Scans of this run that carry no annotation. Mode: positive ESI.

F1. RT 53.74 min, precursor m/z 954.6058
BEGIN PEAKS
936.8307 ... 100.0
370.0856 ... 76.3
715.6617 ... 40.8
894.6122 ... 38.9
614.6128 ... 38.6
945.9392 ... 32.4
935.9680 ... 28.9
782.6041 ... 28.2
766.8531 ... 26.0
311.2864 ... 21.8
612.7700 ... 21.1
744.8799 ... 20.9
826.8015 ... 20.1
864.6395 ... 20.0
END PEAKS

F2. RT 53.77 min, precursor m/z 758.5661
BEGIN PEAKS
184.0724 ... 100.0
146.9811 ... 17.2
575.4885 ... 10.8
699.4805 ... 7.7
553.5071 ... 6.1
574.4832 ... 2.3
END PEAKS

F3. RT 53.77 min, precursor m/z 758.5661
BEGIN PEAKS
698.5771 ... 100.0
184.0069 ... 75.9
699.5238 ... 65.4
574.5914 ... 13.2
697.6349 ... 10.2
575.5251 ... 8.3
740.7426 ... 4.0
184.9527 ... 3.2
573.5425 ... 2.2
END PEAKS

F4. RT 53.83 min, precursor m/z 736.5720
BEGIN PEAKS
184.0723 ... 100.0
185.0760 ... 25.1
186.0767 ... 10.8
124.9993 ... 2.6
END PEAKS

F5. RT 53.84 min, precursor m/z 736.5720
BEGIN PEAKS
184.0331 ... 100.0
185.0437 ... 30.4
186.0409 ... 11.3
END PEAKS

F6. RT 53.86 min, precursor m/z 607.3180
BEGIN PEAKS
607.3191 ... 100.0
280.1166 ... 75.2
279.1133 ... 60.1
281.1191 ... 37.2
223.0507 ... 17.0
224.0541 ... 13.8
298.1274 ... 12.6
297.1237 ... 9.1
344.0878 ... 9.1
495.1940 ... 9.0
241.0607 ... 7.6
345.0900 ... 7.3
336.1790 ... 6.6
242.0649 ... 6.5
END PEAKS

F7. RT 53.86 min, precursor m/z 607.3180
BEGIN PEAKS
280.0893 ... 100.0
279.0811 ... 93.7
551.3203 ... 92.6
550.3161 ... 81.9
494.2235 ... 68.9
336.1768 ... 57.3
495.2038 ... 50.3
297.0717 ... 38.2
241.0302 ... 37.4
337.1667 ... 37.2
298.0659 ... 37.0
335.1627 ... 32.7
281.0643 ... 25.8
354.1791 ... 23.1
END PEAKS

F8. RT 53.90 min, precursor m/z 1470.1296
BEGIN PEAKS
735.6346 ... 100.0
734.6587 ... 59.3
736.6136 ... 57.9
749.6481 ... 14.8
750.6226 ... 8.7
748.6281 ... 7.6
918.7373 ... 7.6
1411.2345 ... 5.7
919.6854 ... 4.8
917.7610 ... 2.4
END PEAKS

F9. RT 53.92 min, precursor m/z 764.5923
BEGIN PEAKS
184.0724 ... 100.0
186.0768 ... 40.3
185.0760 ... 38.7
187.0802 ... 9.2
124.9993 ... 7.0
127.0034 ... 2.5
END PEAKS

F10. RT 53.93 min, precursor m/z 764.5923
BEGIN PEAKS
184.0121 ... 100.0
186.0081 ... 44.8
185.0081 ... 40.4
623.5474 ... 10.0
186.9962 ... 9.8
721.5717 ... 8.0
705.6188 ... 7.5
746.5824 ... 4.3
378.4159 ... 3.1
END PEAKS

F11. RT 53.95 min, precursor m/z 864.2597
BEGIN PEAKS
184.0723 ... 100.0
355.0685 ... 34.5
104.1064 ... 15.7
237.0791 ... 13.3
185.0746 ... 11.3
299.0597 ... 11.0
599.4934 ... 10.5
341.0147 ... 9.1
146.9804 ... 8.5
479.7489 ... 8.0
418.7010 ... 7.1
197.0297 ... 7.0
677.9229 ... 6.4
431.2872 ... 6.4
END PEAKS

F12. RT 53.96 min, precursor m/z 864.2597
BEGIN PEAKS
355.0388 ... 100.0
815.2295 ... 78.6
503.1688 ... 30.2
829.3468 ... 26.4
445.0931 ... 25.0
577.1028 ... 22.6
429.1018 ... 18.6
371.1421 ... 16.9
280.9701 ... 16.2
782.7357 ... 15.3
814.3885 ... 11.9
341.0775 ... 9.4
267.0268 ... 7.1
519.1398 ... 5.2
END PEAKS

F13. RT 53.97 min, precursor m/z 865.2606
BEGIN PEAKS
817.1846 ... 100.0
355.0351 ... 42.1
831.1815 ... 38.1
357.0315 ... 34.2
356.0295 ... 25.8
505.0645 ... 16.5
816.0277 ... 15.0
429.1550 ... 13.6
447.2082 ... 12.9
431.1931 ... 12.9
578.1601 ... 11.0
445.1815 ... 10.9
371.1265 ... 10.2
281.0565 ... 10.2
END PEAKS

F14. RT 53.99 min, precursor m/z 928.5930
BEGIN PEAKS
782.7565 ... 100.0
911.0115 ... 25.7
868.6676 ... 17.5
772.8611 ... 11.5
867.9590 ... 10.5
869.7303 ... 10.3
604.6067 ... 9.4
346.3718 ... 9.0
733.4657 ... 8.9
716.9385 ... 7.6
470.2914 ... 7.5
841.8010 ... 7.2
909.8746 ... 6.9
586.7010 ... 6.7
END PEAKS

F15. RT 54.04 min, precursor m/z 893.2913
BEGIN PEAKS
355.1029 ... 100.0
357.1045 ... 78.8
817.3425 ... 77.9
831.2756 ... 62.8
356.1398 ... 59.1
505.2186 ... 42.7
429.2882 ... 29.8
281.0768 ... 27.8
447.2462 ... 26.9
431.1330 ... 25.2
816.6165 ... 19.8
504.2865 ... 19.8
521.1589 ... 17.6
446.2498 ... 15.5
END PEAKS

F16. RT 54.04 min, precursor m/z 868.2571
BEGIN PEAKS
819.3750 ... 100.0
357.0480 ... 63.8
833.3009 ... 54.0
355.1521 ... 33.9
356.0734 ... 31.1
818.7701 ... 29.0
358.1092 ... 19.8
505.2421 ... 15.5
431.0846 ... 14.1
359.1530 ... 13.9
447.2109 ... 13.3
373.1879 ... 10.7
579.1426 ... 10.0
430.1915 ... 10.0
END PEAKS

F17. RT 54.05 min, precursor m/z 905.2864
BEGIN PEAKS
887.8140 ... 100.0
886.7498 ... 98.4
823.7740 ... 52.0
734.8031 ... 43.4
623.7665 ... 38.7
827.6344 ... 28.6
845.8613 ... 27.7
841.8586 ... 27.6
861.9706 ... 24.6
609.6332 ... 20.1
637.1830 ... 19.9
805.6902 ... 19.5
775.7170 ... 18.4
848.6340 ... 18.3
END PEAKS

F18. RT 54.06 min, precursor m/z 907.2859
BEGIN PEAKS
847.7368 ... 100.0
889.8099 ... 88.8
767.9453 ... 61.2
761.8713 ... 50.8
607.6584 ... 48.3
429.1869 ... 44.3
889.0358 ... 39.9
871.7955 ... 38.0
590.8883 ... 37.8
862.8020 ... 36.8
863.6941 ... 36.5
803.8607 ... 36.0
843.9502 ... 35.0
817.7615 ... 34.4
END PEAKS

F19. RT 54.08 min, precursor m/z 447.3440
BEGIN PEAKS
289.0846 ... 100.0
141.0424 ... 65.0
307.1648 ... 30.8
85.0778 ... 19.0
99.0744 ... 14.8
431.0753 ... 7.5
149.0146 ... 6.4
289.7294 ... 2.2
END PEAKS

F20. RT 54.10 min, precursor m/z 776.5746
BEGIN PEAKS
390.2680 ... 100.0
758.5691 ... 50.6
183.9993 ... 50.3
387.3000 ... 40.8
416.2828 ... 28.7
364.2625 ... 27.6
635.5898 ... 17.1
413.3117 ... 14.6
388.2497 ... 11.0
389.4671 ... 6.8
391.2702 ... 5.4
361.2455 ... 5.1
392.2949 ... 2.8
716.5739 ... 2.3
END PEAKS

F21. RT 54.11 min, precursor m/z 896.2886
BEGIN PEAKS
819.3236 ... 100.0
357.0747 ... 87.2
355.0482 ... 63.4
356.1345 ... 61.2
358.1158 ... 50.8
833.3171 ... 30.7
507.2783 ... 25.1
505.1418 ... 24.2
506.1639 ... 23.8
281.0997 ... 18.2
447.2595 ... 17.6
877.7229 ... 16.7
343.0831 ... 16.4
446.1449 ... 13.9
END PEAKS

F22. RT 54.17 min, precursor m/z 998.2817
BEGIN PEAKS
963.1896 ... 100.0
429.1331 ... 51.0
503.1303 ... 35.9
355.0330 ... 28.4
371.0444 ... 24.0
281.0702 ... 19.6
341.0075 ... 15.0
445.1950 ... 10.9
961.6138 ... 9.6
519.1719 ... 6.9
979.9324 ... 6.9
266.9720 ... 4.9
782.4897 ... 3.4
963.9562 ... 3.0
END PEAKS

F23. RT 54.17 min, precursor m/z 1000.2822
BEGIN PEAKS
965.4041 ... 100.0
964.7800 ... 43.4
431.2462 ... 32.3
505.2762 ... 25.9
504.1395 ... 25.9
281.1829 ... 25.0
429.0996 ... 24.0
355.1626 ... 18.4
503.1668 ... 18.3
356.1565 ... 16.9
371.1882 ... 16.3
430.1722 ... 14.5
341.1820 ... 13.8
963.9974 ... 11.5
END PEAKS

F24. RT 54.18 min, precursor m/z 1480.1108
BEGIN PEAKS
720.7384 ... 100.0
746.6605 ... 88.1
734.5994 ... 80.2
760.6727 ... 46.9
719.8662 ... 35.0
1421.2317 ... 28.3
735.4866 ... 25.0
761.6481 ... 22.5
744.6489 ... 19.7
736.5316 ... 11.9
745.5653 ... 10.2
747.9139 ... 9.7
762.7726 ... 8.3
750.7744 ... 7.8
END PEAKS

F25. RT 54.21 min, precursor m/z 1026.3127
BEGIN PEAKS
429.0831 ... 100.0
503.0863 ... 75.6
355.0537 ... 64.7
371.0230 ... 34.1
963.3345 ... 32.2
280.9467 ... 31.2
445.1166 ... 26.8
341.0294 ... 24.3
266.9474 ... 14.1
325.0691 ... 6.1
962.6726 ... 5.8
519.2925 ... 4.5
415.0919 ... 4.2
250.9326 ... 3.9
END PEAKS

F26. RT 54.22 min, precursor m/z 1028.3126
BEGIN PEAKS
429.1959 ... 100.0
355.1521 ... 97.1
503.1342 ... 92.8
431.0961 ... 78.5
505.1166 ... 70.3
430.1565 ... 56.2
965.2621 ... 53.1
281.0018 ... 51.4
357.2513 ... 50.4
371.1765 ... 42.0
504.2425 ... 42.0
726.5226 ... 39.2
267.0230 ... 36.1
373.0766 ... 34.0
END PEAKS

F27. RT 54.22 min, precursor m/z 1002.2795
BEGIN PEAKS
967.4464 ... 100.0
431.2023 ... 49.1
966.8302 ... 30.1
506.1845 ... 28.8
505.2741 ... 27.2
432.1167 ... 22.8
283.1888 ... 20.9
503.3111 ... 20.8
373.2840 ... 20.2
985.0398 ... 19.8
447.2688 ... 18.3
355.1133 ... 18.0
282.2596 ... 17.4
356.2484 ... 16.3
END PEAKS

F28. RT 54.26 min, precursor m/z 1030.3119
BEGIN PEAKS
505.2468 ... 100.0
507.1725 ... 95.1
504.2277 ... 84.0
506.1059 ... 82.5
967.4064 ... 77.6
429.2267 ... 76.9
281.1161 ... 75.9
966.6954 ... 68.8
431.1891 ... 52.9
449.2897 ... 49.2
356.1249 ... 47.4
282.1398 ... 45.3
373.1179 ... 43.8
357.1382 ... 41.0
END PEAKS

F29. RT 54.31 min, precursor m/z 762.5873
BEGIN PEAKS
184.0723 ... 100.0
185.0760 ... 23.5
186.0767 ... 10.2
124.9992 ... 3.0
END PEAKS

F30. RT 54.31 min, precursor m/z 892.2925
BEGIN PEAKS
355.0120 ... 100.0
815.2086 ... 28.3
429.1581 ... 23.8
281.0844 ... 23.2
829.1942 ... 19.3
503.1354 ... 17.2
445.2130 ... 17.0
371.1035 ... 16.0
577.1552 ... 10.9
267.0587 ... 9.1
519.3077 ... 8.2
707.6165 ... 5.8
814.6002 ... 5.6
341.0812 ... 5.3
END PEAKS

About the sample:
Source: Mus musculus
Acquired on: LTQ Orbitrap Velos Pro
Study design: Lipidomics of mouse lung after infection with wild-type or mutant H7N9 influenza virus, compared with mock inoculation. Lungs were collected at 1, 2, 4 and 7 days after infection with about 5 biological replicates per group.
Method: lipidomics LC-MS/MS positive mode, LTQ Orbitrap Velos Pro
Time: 2 days
Material: lung
Data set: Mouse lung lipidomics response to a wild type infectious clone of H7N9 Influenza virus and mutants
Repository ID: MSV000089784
